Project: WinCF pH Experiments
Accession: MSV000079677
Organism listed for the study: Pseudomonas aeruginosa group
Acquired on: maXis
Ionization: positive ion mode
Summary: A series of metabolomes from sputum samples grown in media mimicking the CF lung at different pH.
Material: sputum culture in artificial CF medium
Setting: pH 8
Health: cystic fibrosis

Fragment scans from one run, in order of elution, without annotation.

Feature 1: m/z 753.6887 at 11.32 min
ions <- data.frame(mz = c(260.1665, 261.1690, 258.1508, 686.6022, 146.9835, 494.5342, 538.5954, 639.4935, 670.5781, 260.9250, 494.5759, 619.5289, 751.4762, 260.2115, 509.6018, 109.1243, 231.2137, 150.1048, 179.1353, 612.3846, 357.0952, 620.5278, 177.1640, 161.0896, 262.1662, 363.3047, 510.5604, 229.1991, 327.1811, 312.9819, 579.3829, 687.6172, 314.2139, 371.2319, 283.2705, 750.5229),
  rel_int = c(100, 18, 10, 9, 7, 6, 5, 5, 4, 4, 4, 4, 4, 4, 4, 4, 4, 4, 4, 4, 4, 3, 3, 3, 3, 3, 3, 3, 3, 3, 3, 3, 3, 3, 3, 3))

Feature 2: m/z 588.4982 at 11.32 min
ions <- data.frame(mz = c(588.4948, 586.5935, 194.0083, 321.1615, 188.1068, 188.9720, 101.9737, 220.1716, 335.1389, 241.2153, 387.2412, 310.3010, 545.5574, 241.1196, 256.0578, 120.9900, 545.3539, 198.8641, 141.1254, 163.0965, 313.0276, 585.5183, 324.3039, 544.5921, 585.5724, 586.6590, 247.1292, 356.3256, 510.5730, 585.4315, 347.2031, 256.0197, 323.3131, 572.5278, 586.4830, 125.0687),
  rel_int = c(100, 96, 38, 36, 33, 33, 33, 32, 32, 31, 31, 30, 30, 29, 29, 28, 28, 27, 26, 26, 26, 26, 25, 25, 25, 25, 25, 25, 25, 25, 24, 24, 24, 24, 24, 23))

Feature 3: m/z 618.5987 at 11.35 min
ions <- data.frame(mz = c(618.5977, 125.0797, 124.0868, 616.5872, 131.0721, 326.3508, 255.2377, 122.0944, 113.0586, 262.2655, 110.0731, 375.3024, 479.0157, 601.6882, 291.2409, 616.2615, 126.0754, 374.2634, 161.1299, 562.5028, 500.2500, 321.2075, 141.0874, 296.2920, 351.2538, 380.3239, 123.0914, 157.1056, 343.2216, 524.4955, 254.2922, 263.1611, 552.6322, 99.0819, 282.3195, 145.1010),
  rel_int = c(100, 29, 28, 27, 23, 19, 19, 18, 17, 17, 16, 16, 16, 16, 16, 16, 16, 15, 15, 15, 15, 15, 14, 14, 14, 14, 14, 14, 14, 14, 14, 14, 14, 13, 13, 13))

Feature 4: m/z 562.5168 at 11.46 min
ions <- data.frame(mz = c(562.5165, 522.5566, 560.4745, 124.0854, 560.5186, 560.3820, 264.2663, 155.0925, 546.5172, 506.5721, 494.4948, 141.1674, 526.2256, 300.1983, 131.0399, 263.2379, 331.0132, 220.9975, 249.2578, 282.2754, 282.3155, 163.0909, 560.6220, 193.0067, 280.1920, 327.2160, 167.0981, 307.2682, 336.1138, 517.4484, 124.1076, 229.2375, 520.5790, 559.5223, 133.0856, 137.1322),
  rel_int = c(100, 38, 31, 25, 24, 20, 19, 18, 18, 17, 16, 16, 15, 15, 14, 14, 14, 14, 14, 14, 14, 14, 13, 13, 12, 12, 12, 12, 12, 12, 12, 12, 12, 12, 11, 11))

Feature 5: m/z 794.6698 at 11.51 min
ions <- data.frame(mz = c(255.2347, 283.2651, 260.1671, 276.1627, 256.2346, 508.5587, 542.4984, 639.4993, 251.0561, 207.1356, 627.4972, 161.1158, 177.1132, 300.1909, 284.1822, 377.2679, 666.5172, 511.5550, 139.0733, 792.6088, 149.9898, 277.1690, 336.2049, 205.0411, 180.1124, 284.2608, 133.1049, 224.1260, 264.2741, 286.1694, 311.2917, 113.1366, 309.1595, 463.2113, 243.1355, 269.2478),
  rel_int = c(100, 46, 43, 30, 25, 22, 18, 18, 17, 14, 14, 14, 14, 14, 14, 14, 14, 13, 13, 13, 13, 13, 13, 12, 12, 12, 12, 12, 12, 12, 12, 11, 11, 11, 11, 11))

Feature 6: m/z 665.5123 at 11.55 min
ions <- data.frame(mz = c(665.5051, 264.2673, 252.2714, 662.6198, 297.2762, 311.2975, 282.2762, 510.5624, 368.3830, 282.3122, 661.6699, 260.1652, 310.9761, 663.5377, 221.0152, 111.1160, 252.2354, 183.0992, 211.2088, 264.2095, 275.2761, 645.2881, 663.6216, 166.8361, 382.3713, 292.3010, 309.2714, 333.3572, 112.1135, 133.0935, 247.2034, 361.1661, 369.3527, 412.3773, 268.2963, 383.2410),
  rel_int = c(100, 74, 53, 29, 28, 27, 26, 25, 24, 23, 21, 20, 20, 19, 18, 17, 17, 17, 17, 17, 17, 16, 16, 16, 16, 15, 15, 15, 15, 15, 15, 15, 15, 15, 14, 14))

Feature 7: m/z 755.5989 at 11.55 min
ions <- data.frame(mz = c(260.1643, 686.6041, 184.0771, 755.6016, 261.1660, 686.6453, 752.6577, 255.2344, 321.3350, 639.4813, 231.1133, 257.2347, 120.9678, 562.5329, 615.4919, 159.1173, 687.6019, 107.9643, 482.3790, 207.1184, 216.9765, 256.2358, 214.1631, 216.9238, 328.2308, 339.2862, 752.7913, 259.1516, 146.9853, 260.0676, 517.5208, 703.7233, 195.1195, 304.2547, 284.2693, 184.9895),
  rel_int = c(100, 41, 40, 40, 26, 17, 15, 13, 13, 13, 12, 12, 11, 11, 11, 11, 11, 11, 11, 10, 10, 10, 10, 10, 10, 10, 10, 10, 10, 10, 10, 10, 10, 9, 9, 9))

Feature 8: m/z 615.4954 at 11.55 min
ions <- data.frame(mz = c(615.4962, 115.0794, 292.1555, 317.1725, 558.7927, 613.7460, 613.4161, 313.2767, 571.5419, 235.2443, 447.2528, 380.3126, 103.0400, 169.0437, 313.1989, 613.3176, 77.0312, 226.9470, 613.6079, 613.6453, 124.0907, 575.5168, 463.3526, 574.5302, 95.0904, 122.0677, 299.0520, 307.1880, 535.3203, 135.0083, 260.1606, 316.2599, 494.5566, 269.2022, 559.8410, 612.6524),
  rel_int = c(100, 17, 16, 16, 15, 15, 14, 14, 14, 13, 13, 13, 13, 13, 13, 13, 12, 12, 12, 12, 12, 12, 12, 11, 11, 11, 11, 11, 11, 11, 11, 11, 11, 10, 10, 10))

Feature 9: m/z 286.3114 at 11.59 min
ions <- data.frame(mz = c(175.0635, 186.0568, 174.0528, 146.0603, 188.0702, 176.0698, 187.0583, 147.0694, 177.0728, 200.0747, 183.0752, 148.9451, 230.1205, 242.1357, 127.0614, 135.1147, 148.0668, 199.0617, 123.0912, 161.0011, 227.1240, 121.0663, 189.0747, 216.0993, 192.0664, 231.1710, 117.0583, 158.1061, 202.0886, 157.0805, 201.0816, 144.0803, 130.0303, 226.0869, 177.1373, 267.8572),
  rel_int = c(100, 35, 26, 21, 20, 13, 10, 10, 10, 9, 9, 7, 7, 7, 7, 7, 7, 6, 6, 6, 6, 6, 6, 6, 5, 5, 5, 5, 5, 5, 5, 5, 5, 5, 4, 4))

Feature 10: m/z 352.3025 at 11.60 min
ions <- data.frame(mz = c(352.3024, 296.1548, 120.9854, 308.3357, 177.1187, 182.0707, 324.7007, 124.0878, 126.0351, 145.0985, 123.1199, 236.1051, 125.0885, 293.2135, 109.0971, 295.0270, 242.2069, 156.1750, 129.0702, 296.1172, 271.1661, 350.1756, 148.9839),
  rel_int = c(100, 15, 12, 12, 12, 11, 10, 10, 10, 10, 9, 9, 9, 9, 9, 9, 8, 8, 7, 7, 6, 6, 6))

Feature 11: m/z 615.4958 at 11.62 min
ions <- data.frame(mz = c(615.4952, 283.2670, 97.1012, 335.2179, 137.1228, 571.0621, 291.2389, 613.5532, 339.2881, 590.5586, 187.0988, 309.3238, 193.1172, 560.4902, 162.0999, 256.2511, 264.2742, 286.3068, 122.0677, 342.2971, 527.5123, 255.1989, 613.5081, 105.0697, 414.9592, 523.5524, 269.2440, 380.3113, 207.0269, 613.6540, 245.2228, 374.3279, 255.2339, 305.2575, 336.3471, 111.1285),
  rel_int = c(100, 13, 9, 9, 8, 8, 7, 7, 7, 7, 7, 7, 7, 7, 6, 6, 6, 6, 6, 6, 6, 6, 6, 6, 6, 6, 5, 5, 5, 5, 5, 5, 5, 5, 5, 5))

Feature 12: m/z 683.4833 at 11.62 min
ions <- data.frame(mz = c(615.4947, 616.5001, 359.0275, 341.0182, 617.5051, 339.2954, 260.1620, 221.0862, 325.2091, 355.0677, 361.0387, 225.0405, 429.0845, 266.9987, 614.1203, 616.6220, 681.0399, 233.0968, 616.5889, 311.2987, 239.0974, 232.1600, 615.4006, 313.2552, 151.1484, 180.0858, 590.1143, 124.0877, 137.1345, 164.0213, 430.0791, 552.5094, 360.2261, 511.5780, 227.0248, 426.3250),
  rel_int = c(100, 34, 23, 19, 15, 14, 14, 13, 12, 11, 10, 10, 10, 10, 9, 9, 9, 9, 9, 8, 8, 8, 8, 8, 8, 8, 8, 7, 7, 7, 7, 7, 7, 7, 7, 7))

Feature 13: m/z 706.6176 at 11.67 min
ions <- data.frame(mz = c(255.2326, 641.5103, 184.0728, 256.2334, 283.2646, 284.2625, 642.5150, 260.1636, 704.6479, 508.5696, 510.5579, 255.2782, 311.3022, 206.1469, 256.2659, 285.2817, 704.5810, 269.2511, 641.3505, 282.8401, 328.2235, 327.1513, 589.4722, 175.1005, 151.1093, 260.1349, 509.5816, 133.0866, 205.1037, 265.1667, 239.2397, 114.1452, 643.5270, 383.3694, 297.3049, 641.6240),
  rel_int = c(100, 65, 43, 24, 23, 22, 15, 12, 10, 9, 8, 8, 8, 7, 7, 7, 7, 7, 7, 7, 7, 6, 6, 6, 6, 6, 6, 6, 6, 6, 6, 6, 6, 6, 5, 5))

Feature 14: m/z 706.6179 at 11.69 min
ions <- data.frame(mz = c(255.2325, 641.5067, 256.2340, 283.2638, 510.5618, 642.5109, 704.6164, 184.0732, 284.2642, 522.5861, 646.5452, 511.5694, 706.6224, 111.1181, 136.1448, 252.1346, 704.6528, 117.0690, 131.0946, 588.5319, 682.2911, 197.2356, 200.1692, 133.0821, 229.0060, 291.2255, 264.2680, 285.8671, 339.2847, 412.4403, 435.2821, 343.2873, 591.3756, 185.0762, 341.1509, 255.8982),
  rel_int = c(100, 43, 28, 21, 12, 9, 9, 9, 9, 8, 8, 7, 7, 7, 7, 6, 6, 6, 6, 6, 6, 5, 5, 5, 5, 5, 5, 5, 5, 5, 5, 5, 5, 5, 5, 5))

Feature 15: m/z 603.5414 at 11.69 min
ions <- data.frame(mz = c(603.5447, 601.6080, 191.1776, 229.9997, 158.9595, 164.9877, 180.9753, 212.1550, 561.3145, 282.2756, 320.2245, 600.6219, 111.0951, 111.1135, 276.2666, 117.0905, 195.9953, 264.3002, 321.1642, 141.1037, 307.2057, 343.0258, 362.2362, 567.4250, 436.2531, 518.3852, 601.5120, 207.1329, 600.5430, 519.4357, 556.0571, 177.1610, 281.7115, 601.4289, 97.0974, 137.1253),
  rel_int = c(100, 35, 20, 18, 16, 16, 15, 15, 15, 15, 15, 14, 14, 14, 13, 13, 13, 12, 12, 12, 12, 12, 12, 12, 11, 11, 11, 11, 11, 11, 11, 10, 10, 10, 10, 10))

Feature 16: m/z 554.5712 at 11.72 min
ions <- data.frame(mz = c(554.5693, 492.5518, 493.5521, 282.3180, 283.2800, 536.5751, 282.2887, 252.2643, 286.1848, 552.5901, 508.5487, 536.9230, 519.5722, 537.5911, 211.0998, 492.6586, 314.2206, 283.3189, 298.3172, 535.5763, 153.1150, 551.6310, 263.1707, 278.1865, 221.1930, 95.0886, 264.1810, 223.8289, 270.2833, 271.3104, 284.3269, 289.1164, 296.3260, 439.1647, 131.0743, 495.5483),
  rel_int = c(100, 81, 44, 32, 31, 25, 24, 22, 22, 22, 19, 19, 18, 17, 17, 16, 16, 15, 15, 15, 15, 15, 15, 14, 14, 14, 14, 13, 13, 13, 13, 13, 13, 13, 13, 13))

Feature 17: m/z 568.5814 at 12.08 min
ions <- data.frame(mz = c(264.2677, 568.5811, 265.2718, 282.2817, 158.9644, 566.4184, 369.3566, 181.1892, 118.0884, 157.9136, 148.9845, 284.2916, 300.1807, 317.2116, 527.4395, 261.1074, 266.2795, 551.3095, 235.2383, 518.5480, 247.2379, 123.1154, 282.3187, 550.4930, 314.9922, 558.9950, 292.2910, 422.2594, 177.1662, 261.1588, 338.3882, 170.1569, 300.2943, 548.5826, 208.2041, 464.5173),
  rel_int = c(100, 72, 31, 19, 9, 8, 8, 7, 7, 7, 6, 6, 6, 6, 6, 6, 6, 6, 6, 6, 6, 6, 6, 6, 6, 6, 6, 6, 5, 5, 5, 5, 5, 5, 5, 5))

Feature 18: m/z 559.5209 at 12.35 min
ions <- data.frame(mz = c(559.5186, 135.1190, 557.5868, 556.5738, 329.2071, 373.2706, 305.2051, 283.1173, 423.9351, 300.9832, 500.1949, 350.3868, 423.3337, 521.3891, 282.2818, 557.3880, 256.2635, 287.1686, 250.0113, 439.4133, 540.4276, 257.0947, 298.2753, 201.9727, 293.1379, 307.1946, 316.2560, 347.2868, 352.2161, 542.4766, 520.5815, 353.1157, 179.1186, 225.0880, 260.1635, 365.2000),
  rel_int = c(100, 33, 33, 32, 19, 19, 18, 18, 17, 17, 16, 16, 15, 15, 15, 15, 14, 14, 14, 13, 13, 13, 13, 12, 12, 12, 12, 12, 12, 12, 11, 11, 11, 11, 11, 11))

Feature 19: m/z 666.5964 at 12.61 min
ions <- data.frame(mz = c(666.5986, 412.3740, 264.2684, 508.5441, 297.2826, 412.4451, 123.1199, 310.2865, 532.5011, 376.9366, 648.6665, 262.2492, 528.1707, 624.5413, 313.3542, 397.2992, 510.5559, 286.3070, 287.3109, 327.2260, 366.3072, 125.1308, 254.2856, 265.2935, 298.8600, 309.9504, 199.1358, 275.1117, 107.9665, 203.1841, 281.2515, 566.3748, 385.2756, 163.0988, 621.5621, 185.1574),
  rel_int = c(100, 23, 23, 19, 18, 15, 14, 14, 14, 13, 12, 12, 12, 12, 12, 12, 12, 11, 11, 11, 11, 11, 11, 11, 11, 11, 11, 11, 10, 10, 10, 10, 10, 10, 10, 10))

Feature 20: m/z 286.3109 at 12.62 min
ions <- data.frame(mz = c(175.0629, 188.0704, 186.0544, 147.0681, 146.0585, 174.0578, 189.0754, 213.0783, 176.0697, 186.0836, 187.0573, 124.0901, 202.1202, 120.9548, 165.9364, 174.9746, 101.8933, 200.0681, 260.2251, 181.0770, 188.9170, 216.1010, 132.0820, 189.1165, 99.9961, 147.0878, 284.1627, 231.1439, 113.0564, 130.0612, 184.1095, 215.0918, 143.0728, 190.0937, 161.1297, 199.0713),
  rel_int = c(100, 37, 33, 29, 19, 11, 9, 9, 8, 8, 8, 7, 6, 6, 6, 6, 5, 5, 5, 5, 5, 5, 5, 5, 5, 5, 5, 5, 5, 5, 5, 5, 5, 5, 5, 5))

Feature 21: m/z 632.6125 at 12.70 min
ions <- data.frame(mz = c(124.0876, 632.6111, 125.0847, 123.0907, 510.5657, 309.1883, 508.5455, 482.5243, 99.0463, 125.1007, 252.2771, 483.5510, 629.4772, 127.0876, 133.0870, 123.0627, 126.1067, 158.9652, 328.3145, 630.5790, 207.0274, 522.2174, 277.2459, 363.3083, 449.0887, 562.6067, 531.5251, 583.5046, 524.7278, 630.6254, 269.2420, 301.1579, 629.5271, 126.0732, 158.9899, 211.0855),
  rel_int = c(100, 56, 30, 22, 17, 15, 14, 14, 13, 13, 13, 13, 13, 13, 13, 13, 13, 13, 12, 12, 12, 11, 11, 11, 11, 11, 10, 10, 10, 10, 10, 10, 10, 9, 9, 9))

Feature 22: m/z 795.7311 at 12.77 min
ions <- data.frame(mz = c(288.1980, 508.5455, 286.1804, 289.1981, 287.1819, 509.5543, 284.1844, 286.3070, 248.8192, 260.1633, 198.8640, 510.5543, 511.5657, 290.1632, 172.9978, 107.0083, 163.0989, 333.2455, 173.0214, 284.2667, 375.1407, 291.2233, 261.1772, 287.2320, 139.0690, 343.2253, 176.0656, 161.0809, 530.5172, 793.6630, 290.2364, 667.4960, 135.0063, 323.2021, 502.7205, 290.1578),
  rel_int = c(100, 88, 69, 29, 23, 23, 13, 8, 8, 8, 7, 7, 7, 7, 7, 6, 6, 6, 6, 6, 6, 6, 6, 6, 6, 6, 6, 6, 6, 5, 5, 5, 5, 5, 5, 5))

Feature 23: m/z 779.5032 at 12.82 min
ions <- data.frame(mz = c(643.5300, 276.1602, 644.5282, 274.1821, 275.1759, 272.2001, 274.1459, 496.5467, 522.5970, 510.5591, 158.9673, 270.2771, 273.2325, 184.0733, 508.5519, 508.6566, 339.2779, 346.1740, 184.1096, 272.1548, 645.5302, 177.1136, 163.0025, 646.5453, 146.9795, 581.1014, 420.9953, 731.0356, 730.6380, 273.1800, 279.1290, 117.0928, 267.1261, 226.2175, 286.3046, 548.4812),
  rel_int = c(100, 97, 42, 36, 34, 30, 30, 28, 26, 25, 24, 24, 22, 22, 21, 20, 20, 20, 19, 19, 19, 18, 18, 18, 17, 17, 17, 17, 16, 16, 16, 15, 15, 15, 15, 15))

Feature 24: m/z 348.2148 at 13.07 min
ions <- data.frame(mz = c(230.1409, 148.0885, 166.0954, 231.1425, 100.9845, 206.1383, 202.0356, 123.0230, 207.1261, 295.1572, 248.1474, 125.0909, 47.9114, 249.1612, 266.1621, 276.2142, 165.1208, 189.1112, 240.1297, 265.0768, 293.1808, 191.0887, 208.1214, 95.0867, 121.0621, 135.0964, 97.0760, 149.0934, 292.1426, 322.1523, 264.1844, 229.9971, 231.1190, 272.1690, 319.1695, 241.0979),
  rel_int = c(100, 22, 17, 16, 14, 11, 11, 10, 9, 9, 9, 8, 8, 8, 8, 8, 7, 7, 7, 7, 7, 7, 6, 6, 6, 6, 6, 6, 6, 6, 6, 5, 5, 5, 5, 5))

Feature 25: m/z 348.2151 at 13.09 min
ions <- data.frame(mz = c(230.1410, 148.0869, 231.1445, 206.1395, 248.1556, 124.0864, 149.0942, 138.1053, 192.0638, 173.0841, 291.1106, 305.1574, 190.0954, 273.1240, 135.0894, 276.1480, 249.1509, 335.1422, 253.1523, 227.1212, 284.3035, 163.0760, 166.1004, 217.1673, 235.0894, 274.1927, 302.1198, 210.1277, 104.9966, 165.1144, 330.1826, 256.1435, 249.1203, 207.1184, 272.1099, 180.0568),
  rel_int = c(100, 32, 20, 9, 8, 7, 7, 6, 5, 5, 5, 5, 5, 4, 4, 4, 4, 4, 4, 4, 4, 4, 4, 4, 4, 4, 4, 4, 4, 4, 3, 3, 3, 3, 3, 3))

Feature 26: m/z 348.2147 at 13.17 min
ions <- data.frame(mz = c(230.1401, 148.0862, 248.1457, 149.0881, 207.1427, 217.1318, 155.0912, 163.0897, 166.0958, 289.2004, 140.0667, 124.0922, 206.1870, 231.1446, 259.1232, 204.1257, 124.9350, 288.1198, 309.1003, 133.0844, 162.0620, 236.1233, 165.7980, 186.1214, 107.0883, 165.1179, 201.0842, 268.0620, 336.1394, 206.1401, 232.1359, 193.0924, 135.0499, 294.1295, 130.0679, 190.1208),
  rel_int = c(100, 49, 20, 14, 13, 12, 10, 10, 10, 10, 10, 10, 9, 9, 8, 8, 8, 8, 8, 8, 8, 8, 7, 7, 7, 7, 7, 7, 7, 6, 6, 6, 6, 6, 5, 5))

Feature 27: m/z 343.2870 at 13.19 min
ions <- data.frame(mz = c(240.2321, 184.0737, 264.2675, 179.0098, 99.0501, 328.1876, 125.0728, 109.1032, 185.0794, 216.9531, 285.0844, 124.1054, 98.9769, 227.1926, 296.3085, 177.1635, 326.1670, 183.1756, 284.1354, 154.0977, 241.2367, 133.0811, 186.0861, 263.0929, 286.3141, 341.2205, 226.1482, 158.9318, 246.1389, 326.1347, 111.0741, 227.1118, 176.1279, 226.9470, 341.1798, 284.1588),
  rel_int = c(100, 15, 14, 10, 9, 9, 8, 8, 8, 8, 8, 8, 7, 7, 7, 7, 7, 7, 7, 7, 7, 7, 6, 6, 6, 6, 6, 6, 6, 6, 6, 6, 6, 6, 6, 5))

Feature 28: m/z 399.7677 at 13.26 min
ions <- data.frame(mz = c(184.0728, 264.2702, 339.2215, 331.2095, 256.0029, 258.0083, 293.1541, 185.0801, 145.0145, 337.2068, 357.2315, 313.2095, 340.2271, 295.1540, 326.2997, 362.2473, 380.2719, 81.9611, 321.2037, 104.1102, 388.7650, 391.2164, 178.0509, 258.0411, 320.1828, 266.1354, 362.3532, 390.2656, 256.1270, 183.1503, 213.0330, 215.9558, 276.0616, 302.1591, 376.3072, 208.0664),
  rel_int = c(100, 38, 30, 29, 26, 25, 25, 23, 21, 21, 21, 20, 18, 18, 18, 18, 18, 18, 18, 18, 17, 17, 17, 16, 16, 15, 15, 15, 15, 15, 15, 15, 15, 15, 14, 14))

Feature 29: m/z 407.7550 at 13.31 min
ions <- data.frame(mz = c(355.1913, 331.2136, 356.1888, 184.0746, 335.1684, 338.1862, 256.0005, 353.1712, 123.1219, 257.0790, 387.2790, 394.7786, 126.1599, 195.0648, 163.0140, 195.9422, 251.1253, 378.2259, 332.2120, 243.1199, 263.2475, 304.8512, 360.9597, 104.1050, 199.0288, 278.9423, 324.9832, 144.9929, 333.1492, 335.2105, 388.7590, 276.1738, 277.1524, 295.1871, 313.1707, 255.0623),
  rel_int = c(100, 44, 42, 42, 31, 22, 19, 19, 18, 17, 17, 15, 15, 15, 15, 15, 15, 15, 14, 14, 14, 14, 14, 14, 14, 14, 14, 13, 13, 13, 13, 13, 13, 13, 13, 13))
